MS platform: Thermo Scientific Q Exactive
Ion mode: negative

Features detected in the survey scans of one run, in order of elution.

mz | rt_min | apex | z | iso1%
384.248 | 2.35 | 3.5e5 | - | -
227.056 | 2.36 | 1.4e6 | - | -
255.368 | 2.36 | 1.2e6 | - | -
495.333 | 2.36 | 6.8e5 | - | -
307.119 | 2.36 | 5.9e5 | - | -
299.223 | 2.36 | 5.8e5 | - | -
525.380 | 2.36 | 5.0e5 | - | -
201.041 | 2.36 | 3.7e5 | - | -
371.281 | 2.36 | 1.5e6 | 1 | 23
425.291 | 2.36 | 1.5e6 | - | -
381.265 | 2.36 | 1.1e6 | - | -
329.170 | 2.36 | 7.3e5 | - | -
423.276 | 2.36 | 6.7e5 | - | -
223.171 | 2.36 | 5.8e5 | - | -
211.098 | 2.36 | 5.6e5 | - | -
183.066 | 2.36 | 5.4e5 | - | -
441.250 | 2.36 | 4.1e5 | - | -
369.265 | 2.37 | 1.5e6 | - | -
295.228 | 2.37 | 1.5e6 | - | -
395.281 | 2.37 | 7.3e5 | - | -
289.093 | 2.37 | 4.8e5 | - | -
303.145 | 2.37 | 4.3e5 | - | -
327.291 | 2.37 | 3.8e5 | - | -
295.154 | 2.37 | 3.4e5 | - | -
415.161 | 2.37 | 3.1e5 | - | -
253.124 | 2.37 | 1.3e6 | - | -
245.140 | 2.37 | 7.9e5 | - | -
333.156 | 2.37 | 4.8e5 | - | -
242.122 | 2.38 | 1.5e6 | - | -
273.207 | 2.38 | 6.1e5 | - | -
195.139 | 2.38 | 5.7e5 | - | -
240.064 | 2.38 | 4.9e5 | - | -
265.108 | 2.38 | 4.0e5 | - | -
223.098 | 2.38 | 3.5e5 | - | -
309.098 | 2.38 | 2.8e5 | - | -
279.088 | 2.38 | 6.3e5 | - | -
317.212 | 2.38 | 5.2e5 | - | -
327.155 | 2.38 | 4.8e5 | - | -
411.167 | 2.38 | 2.7e5 | - | -
200.174 | 2.39 | 1.3e6 | - | -
313.275 | 2.39 | 1.2e6 | - | -
370.268 | 2.39 | 3.5e5 | - | -
283.412 | 2.39 | 8.7e5 | - | -
179.012 | 2.39 | 8.7e5 | - | -
221.082 | 2.39 | 8.6e5 | - | -
155.035 | 2.39 | 4.8e5 | - | -
425.364 | 2.40 | 6.0e5 | - | -
293.213 | 2.40 | 3.9e5 | - | -
347.171 | 2.40 | 3.2e5 | - | -
359.223 | 2.40 | 3.0e5 | - | -
356.289 | 2.40 | 3.4e5 | - | -
457.208 | 2.40 | 2.8e5 | - | -
244.101 | 2.41 | 6.6e5 | - | -
120.038 | 2.41 | 3.1e5 | - | -
411.348 | 2.41 | 1.4e6 | 1 | 25
319.228 | 2.41 | 1.2e6 | 1 | 23
923.505 | 2.41 | 7.3e5 | 1 | 61
240.106 | 2.41 | 3.1e5 | - | -
189.077 | 2.41 | 2.9e5 | - | -
197.155 | 2.42 | 5.6e5 | - | -
386.300 | 2.42 | 5.0e5 | - | -
85.029 | 2.42 | 2.8e5 | - | -
309.207 | 2.42 | 4.5e5 | - | -
387.098 | 2.43 | 7.4e5 | - | -
511.401 | 2.43 | 3.0e5 | - | -
257.176 | 2.43 | 1.3e6 | - | -
352.125 | 2.43 | 4.9e5 | - | -
404.229 | 2.43 | 3.4e5 | - | -
233.155 | 2.44 | 1.4e6 | - | -
267.197 | 2.44 | 5.6e5 | - | -
225.062 | 2.44 | 1.3e6 | - | -
167.038 | 2.44 | 1.2e6 | - | -
311.202 | 2.44 | 7.1e5 | - | -
497.385 | 2.44 | 6.6e5 | - | -
279.124 | 2.44 | 4.2e5 | - | -
399.312 | 2.45 | 1.3e6 | - | -
295.192 | 2.45 | 1.2e6 | - | -
285.244 | 2.45 | 7.8e5 | - | -
213.041 | 2.45 | 6.3e5 | - | -
303.182 | 2.45 | 3.6e5 | - | -
258.143 | 2.45 | 6.6e5 | - | -
411.203 | 2.45 | 5.3e5 | - | -
183.139 | 2.45 | 4.4e5 | - | -
127.077 | 2.45 | 4.4e5 | - | -
151.076 | 2.45 | 3.4e5 | - | -
339.218 | 2.46 | 1.5e6 | - | -
231.124 | 2.46 | 1.3e6 | - | -
343.170 | 2.46 | 7.0e5 | - | -
208.062 | 2.46 | 6.1e5 | - | -
265.181 | 2.46 | 4.8e5 | - | -
140.919 | 2.46 | 4.8e5 | - | -
122.033 | 2.46 | 3.5e5 | - | -
316.148 | 2.46 | 3.4e5 | - | -
253.181 | 2.46 | 1.5e6 | - | -
323.187 | 2.46 | 6.5e5 | - | -
155.108 | 2.46 | 5.6e5 | - | -
272.159 | 2.46 | 4.3e5 | - | -
245.176 | 2.46 | 4.1e5 | - | -
336.131 | 2.47 | 5.6e5 | - | -
93.001 | 2.47 | 5.0e5 | - | -
288.118 | 2.47 | 4.2e5 | - | -
342.200 | 2.47 | 4.0e5 | - | -
213.113 | 2.47 | 4.0e5 | - | -
209.155 | 2.47 | 1.6e6 | - | -
539.395 | 2.47 | 5.8e5 | - | -
641.573 | 2.48 | 1.5e6 | 1 | 42
297.048 | 2.48 | 1.4e6 | - | -
353.233 | 2.48 | 8.9e5 | - | -
613.506 | 2.48 | 8.3e5 | - | -
299.027 | 2.48 | 5.6e5 | - | -
326.206 | 2.48 | 5.5e5 | - | -
337.202 | 2.48 | 4.6e5 | - | -
441.287 | 2.48 | 1.5e6 | - | -
441.323 | 2.48 | 1.1e6 | - | -
221.155 | 2.48 | 9.7e5 | - | -
483.333 | 2.48 | 9.0e5 | - | -
353.198 | 2.48 | 8.8e5 | - | -
411.275 | 2.48 | 8.3e5 | - | -
447.064 | 2.48 | 7.7e5 | - | -
417.643 | 2.48 | 7.7e5 | - | -
157.051 | 2.48 | 6.1e5 | - | -
203.056 | 2.48 | 6.0e5 | - | -
511.364 | 2.48 | 5.0e5 | - | -
511.328 | 2.48 | 5.0e5 | - | -
217.108 | 2.48 | 5.0e5 | - | -
399.275 | 2.49 | 1.5e6 | - | -
215.056 | 2.49 | 1.4e6 | - | -
371.066 | 2.49 | 1.1e6 | - | -
455.302 | 2.49 | 8.1e5 | - | -
201.077 | 2.49 | 4.6e5 | - | -
479.374 | 2.49 | 1.1e6 | - | -
585.474 | 2.49 | 9.7e5 | - | -
314.242 | 2.49 | 5.2e5 | - | -
191.071 | 2.49 | 4.8e5 | - | -
469.317 | 2.50 | 1.1e6 | - | -
425.254 | 2.50 | 9.6e5 | - | -
370.305 | 2.50 | 9.4e5 | - | -
535.277 | 2.50 | 7.4e5 | - | -
315.218 | 2.50 | 7.2e5 | - | -
541.374 | 2.50 | 6.2e5 | - | -
541.338 | 2.50 | 5.4e5 | - | -
389.054 | 2.50 | 1.6e6 | - | -
415.307 | 2.50 | 1.1e6 | - | -
418.599 | 2.50 | 9.4e5 | - | -
483.296 | 2.50 | 9.0e5 | - | -
381.229 | 2.50 | 8.3e5 | - | -
439.271 | 2.50 | 8.1e5 | - | -
527.323 | 2.50 | 6.5e5 | - | -
525.343 | 2.50 | 5.3e5 | - | -
201.113 | 2.50 | 4.8e5 | - | -
416.996 | 2.51 | 1.3e6 | - | -
585.510 | 2.51 | 1.1e6 | - | -
133.992 | 2.51 | 9.5e5 | - | -
389.579 | 2.51 | 8.5e5 | - | -
503.286 | 2.51 | 8.4e5 | - | -
457.318 | 2.51 | 8.3e5 | - | -
515.432 | 2.51 | 8.1e5 | - | -
267.160 | 2.51 | 6.9e5 | - | -
513.343 | 2.51 | 6.6e5 | - | -
511.292 | 2.51 | 5.8e5 | - | -
314.975 | 2.51 | 5.7e5 | - | -
555.318 | 2.51 | 5.4e5 | - | -
497.239 | 2.51 | 5.3e5 | - | -
343.150 | 2.51 | 4.9e5 | - | -
139.040 | 2.51 | 4.2e5 | - | -
299.077 | 2.51 | 1.4e6 | - | -
471.333 | 2.51 | 1.1e6 | - | -
519.282 | 2.51 | 1.0e6 | - | -
487.402 | 2.51 | 8.3e5 | - | -
443.301 | 2.51 | 7.7e5 | - | -
179.038 | 2.51 | 7.1e5 | - | -
457.227 | 2.51 | 5.5e5 | - | -
414.258 | 2.51 | 4.2e5 | - | -
427.271 | 2.52 | 1.5e6 | - | -
396.277 | 2.52 | 1.2e6 | - | -
414.295 | 2.52 | 9.3e5 | - | -
212.137 | 2.52 | 7.6e5 | - | -
513.380 | 2.52 | 6.3e5 | - | -
339.109 | 2.52 | 5.3e5 | - | -
373.259 | 2.52 | 1.4e6 | - | -
149.061 | 2.52 | 6.7e5 | - | -
509.289 | 2.53 | 1.4e6 | - | -
311.114 | 2.53 | 1.4e6 | - | -
401.292 | 2.53 | 1.1e6 | - | -
224.028 | 2.53 | 9.6e5 | - | -
246.992 | 2.53 | 1.4e6 | - | -
397.223 | 2.53 | 1.3e6 | - | -
369.228 | 2.53 | 1.0e6 | - | -
117.019 | 2.53 | 1.0e6 | - | -
557.443 | 2.53 | 8.0e5 | - | -
337.130 | 2.53 | 7.9e5 | - | -
387.275 | 2.53 | 7.5e5 | - | -
441.249 | 2.54 | 1.6e6 | - | -
405.178 | 2.54 | 1.4e6 | - | -
455.230 | 2.54 | 1.4e6 | - | -
411.240 | 2.54 | 1.4e6 | - | -
397.260 | 2.54 | 1.3e6 | - | -
416.997 | 2.54 | 1.1e6 | - | -
367.140 | 2.54 | 9.8e5 | - | -
295.155 | 2.54 | 9.6e5 | - | -
485.312 | 2.54 | 9.0e5 | - | -
531.277 | 2.54 | 8.1e5 | - | -
455.193 | 2.54 | 8.1e5 | - | -
345.119 | 2.54 | 7.9e5 | - | -
367.213 | 2.54 | 7.8e5 | - | -
119.017 | 2.54 | 7.8e5 | - | -
511.254 | 2.54 | 7.1e5 | - | -
441.176 | 2.54 | 6.9e5 | - | -
545.297 | 2.54 | 6.4e5 | - | -
397.151 | 2.54 | 5.2e5 | - | -
499.293 | 2.54 | 1.3e6 | - | -
515.250 | 2.54 | 1.2e6 | - | -
695.565 | 2.54 | 8.7e5 | - | -
501.308 | 2.54 | 8.1e5 | - | -
669.164 | 2.54 | 8.0e5 | - | -
297.153 | 2.54 | 7.8e5 | - | -
483.224 | 2.54 | 7.8e5 | - | -
513.307 | 2.54 | 7.7e5 | - | -
557.297 | 2.54 | 7.5e5 | - | -
497.312 | 2.54 | 7.1e5 | - | -
453.249 | 2.54 | 7.0e5 | - | -
115.921 | 2.54 | 6.8e5 | - | -
339.182 | 2.55 | 1.5e6 | - | -
517.266 | 2.55 | 1.4e6 | - | -
413.255 | 2.55 | 1.4e6 | - | -
404.311 | 2.55 | 1.4e6 | - | -
498.290 | 2.55 | 1.1e6 | - | -
469.245 | 2.55 | 1.1e6 | - | -
471.297 | 2.55 | 1.0e6 | - | -
529.266 | 2.55 | 1.0e6 | - | -
469.209 | 2.55 | 1.0e6 | - | -
496.274 | 2.55 | 9.7e5 | - | -
445.281 | 2.55 | 9.1e5 | - | -
497.277 | 2.55 | 9.0e5 | - | -
344.180 | 2.55 | 8.5e5 | - | -
487.291 | 2.55 | 8.4e5 | - | -
270.179 | 2.55 | 7.9e5 | - | -
453.213 | 2.55 | 7.7e5 | - | -
225.150 | 2.55 | 7.6e5 | - | -
485.204 | 2.55 | 7.4e5 | - | -
358.268 | 2.55 | 6.6e5 | - | -
383.208 | 2.55 | 1.6e6 | - | -
667.533 | 2.55 | 1.4e6 | 1 | 46
245.067 | 2.55 | 1.3e6 | - | -
262.620 | 2.55 | 1.3e6 | - | -
614.545 | 2.55 | 1.1e6 | - | -
243.197 | 2.55 | 1.1e6 | - | -
499.327 | 2.55 | 1.1e6 | - | -
544.430 | 2.55 | 1.0e6 | - | -
403.161 | 2.55 | 9.3e5 | - | -
225.025 | 2.55 | 9.1e5 | - | -
159.103 | 2.55 | 7.1e5 | - | -
429.286 | 2.56 | 1.5e6 | - | -
415.270 | 2.56 | 1.4e6 | - | -
441.213 | 2.56 | 1.4e6 | - | -
357.302 | 2.56 | 1.3e6 | - | -
189.004 | 2.56 | 1.1e6 | - | -
455.266 | 2.56 | 1.1e6 | - | -
353.125 | 2.56 | 1.0e6 | - | -
215.129 | 2.56 | 8.7e5 | - | -
277.108 | 2.56 | 8.0e5 | - | -
418.051 | 2.56 | 8.0e5 | - | -
136.991 | 2.56 | 7.0e5 | - | -
257.240 | 2.56 | 6.5e5 | - | -
445.209 | 2.56 | 1.6e6 | - | -
471.260 | 2.56 | 1.4e6 | - | -
475.220 | 2.56 | 1.2e6 | - | -
309.135 | 2.56 | 1.0e6 | - | -
337.166 | 2.56 | 9.8e5 | - | -
383.136 | 2.56 | 7.7e5 | - | -
529.302 | 2.56 | 7.4e5 | - | -
467.229 | 2.56 | 6.5e5 | - | -
543.318 | 2.56 | 6.0e5 | - | -
412.197 | 2.57 | 1.6e6 | - | -
443.265 | 2.57 | 1.4e6 | - | -
457.209 | 2.57 | 1.4e6 | - | -
429.177 | 2.57 | 1.3e6 | - | -
501.270 | 2.57 | 1.2e6 | - | -
517.302 | 2.57 | 1.2e6 | - | -
401.255 | 2.57 | 1.1e6 | - | -
499.254 | 2.57 | 1.1e6 | - | -
367.177 | 2.57 | 1.1e6 | - | -
531.281 | 2.57 | 1.1e6 | - | -
429.195 | 2.57 | 1.1e6 | - | -
313.093 | 2.57 | 1.0e6 | - | -
395.171 | 2.57 | 9.5e5 | - | -
545.261 | 2.57 | 8.6e5 | - | -
227.202 | 2.57 | 7.8e5 | - | -
527.250 | 2.57 | 7.2e5 | - | -
447.063 | 2.57 | 7.0e5 | - | -
515.322 | 2.57 | 7.0e5 | - | -
417.654 | 2.57 | 6.7e5 | - | -
458.249 | 2.57 | 6.4e5 | - | -
325.166 | 2.58 | 1.5e6 | - | -
399.166 | 2.58 | 1.5e6 | - | -
279.124 | 2.58 | 1.5e6 | - | -
368.247 | 2.58 | 1.3e6 | - | -
477.235 | 2.58 | 1.2e6 | - | -
571.458 | 2.58 | 1.2e6 | - | -
417.603 | 2.58 | 1.0e6 | - | -
289.093 | 2.58 | 9.1e5 | - | -
223.134 | 2.58 | 8.9e5 | - | -
547.275 | 2.58 | 7.8e5 | - | -
499.219 | 2.58 | 7.5e5 | - | -
497.238 | 2.58 | 6.9e5 | - | -
395.208 | 2.58 | 6.9e5 | - | -
416.201 | 2.58 | 1.1e6 | - | -
461.204 | 2.58 | 9.4e5 | - | -
386.228 | 2.58 | 6.0e5 | - | -
145.051 | 2.58 | 5.8e5 | - | -
272.122 | 2.58 | 5.2e5 | - | -
141.056 | 2.58 | 5.0e5 | - | -
231.992 | 2.59 | 9.7e5 | - | -
99.006 | 2.59 | 5.5e5 | - | -
126.905 | 2.59 | 9.8e5 | - | -
85.029 | 2.59 | 7.9e5 | - | -
383.172 | 2.60 | 1.5e6 | - | -
425.219 | 2.60 | 1.0e6 | - | -
330.201 | 2.60 | 9.4e5 | - | -
415.162 | 2.60 | 9.1e5 | - | -
342.273 | 2.60 | 7.5e5 | - | -
227.056 | 2.60 | 7.1e5 | - | -
533.260 | 2.60 | 6.1e5 | - | -
445.245 | 2.60 | 1.6e6 | - | -
325.130 | 2.60 | 1.5e6 | - | -
353.161 | 2.60 | 1.5e6 | - | -
485.239 | 2.60 | 1.2e6 | - | -
403.270 | 2.60 | 1.1e6 | - | -
333.229 | 2.60 | 1.1e6 | - | -
363.265 | 2.60 | 1.1e6 | - | -
427.162 | 2.60 | 7.7e5 | - | -
321.134 | 2.60 | 6.4e5 | - | -
413.197 | 2.60 | 6.2e5 | - | -
489.235 | 2.61 | 1.5e6 | - | -
263.628 | 2.61 | 1.3e6 | - | -
311.187 | 2.61 | 1.3e6 | - | -
351.145 | 2.61 | 7.8e5 | - | -
375.238 | 2.61 | 5.3e5 | - | -
359.136 | 2.61 | 1.6e6 | - | -
487.255 | 2.61 | 1.5e6 | - | -
323.151 | 2.61 | 1.2e6 | - | -
419.193 | 2.61 | 1.1e6 | - | -
487.219 | 2.61 | 1.1e6 | - | -
363.203 | 2.61 | 1.0e6 | - | -
501.235 | 2.61 | 8.9e5 | - | -
425.182 | 2.61 | 8.0e5 | - | -
237.077 | 2.61 | 7.6e5 | - | -
402.222 | 2.61 | 7.4e5 | - | -
282.252 | 2.61 | 6.5e5 | - | -
237.113 | 2.61 | 5.6e5 | - | -
345.228 | 2.62 | 1.5e6 | - | -
371.135 | 2.62 | 1.4e6 | - | -
488.247 | 2.62 | 1.2e6 | - | -
123.045 | 2.62 | 1.2e6 | - | -
347.135 | 2.62 | 9.8e5 | - | -
439.197 | 2.62 | 7.0e5 | - | -
265.108 | 2.62 | 6.9e5 | - | -
284.159 | 2.62 | 6.5e5 | - | -
328.237 | 2.62 | 5.8e5 | - | -
402.186 | 2.62 | 5.8e5 | - | -
199.170 | 2.62 | 5.7e5 | - | -
155.108 | 2.62 | 5.3e5 | - | -
531.245 | 2.62 | 5.3e5 | - | -
242.148 | 2.62 | 9.6e5 | - | -
388.207 | 2.62 | 7.3e5 | - | -
209.082 | 2.62 | 7.0e5 | - | -
474.242 | 2.62 | 6.7e5 | - | -
381.156 | 2.62 | 6.2e5 | - | -
332.180 | 2.62 | 5.0e5 | - | -
163.077 | 2.63 | 1.4e6 | - | -
443.193 | 2.63 | 1.4e6 | - | -
373.224 | 2.63 | 1.3e6 | - | -
137.097 | 2.63 | 8.2e5 | - | -
95.050 | 2.63 | 6.9e5 | - | -
93.035 | 2.63 | 6.7e5 | - | -
267.160 | 2.63 | 5.9e5 | - | -
374.155 | 2.63 | 5.5e5 | - | -
125.061 | 2.63 | 1.6e6 | - | -
185.046 | 2.63 | 1.4e6 | - | -
435.224 | 2.63 | 1.1e6 | - | -
101.024 | 2.63 | 9.7e5 | - | -
445.199 | 2.63 | 9.5e5 | - | -
346.160 | 2.63 | 8.4e5 | - | -
260.122 | 2.63 | 7.1e5 | - | -
145.051 | 2.63 | 7.0e5 | - | -
159.103 | 2.63 | 4.8e5 | - | -
331.213 | 2.64 | 1.2e6 | - | -
430.217 | 2.64 | 7.3e5 | - | -
137.024 | 2.64 | 6.1e5 | - | -
87.045 | 2.64 | 5.1e5 | - | -
417.177 | 2.64 | 1.6e6 | - | -
341.125 | 2.64 | 1.3e6 | - | -
489.270 | 2.64 | 1.1e6 | - | -
135.045 | 2.64 | 1.1e6 | - | -
477.271 | 2.64 | 9.9e5 | - | -
461.276 | 2.64 | 8.5e5 | - | -
447.188 | 2.64 | 5.1e5 | - | -
281.103 | 2.65 | 1.6e6 | - | -
473.275 | 2.65 | 1.5e6 | - | -
129.092 | 2.65 | 1.5e6 | - | -
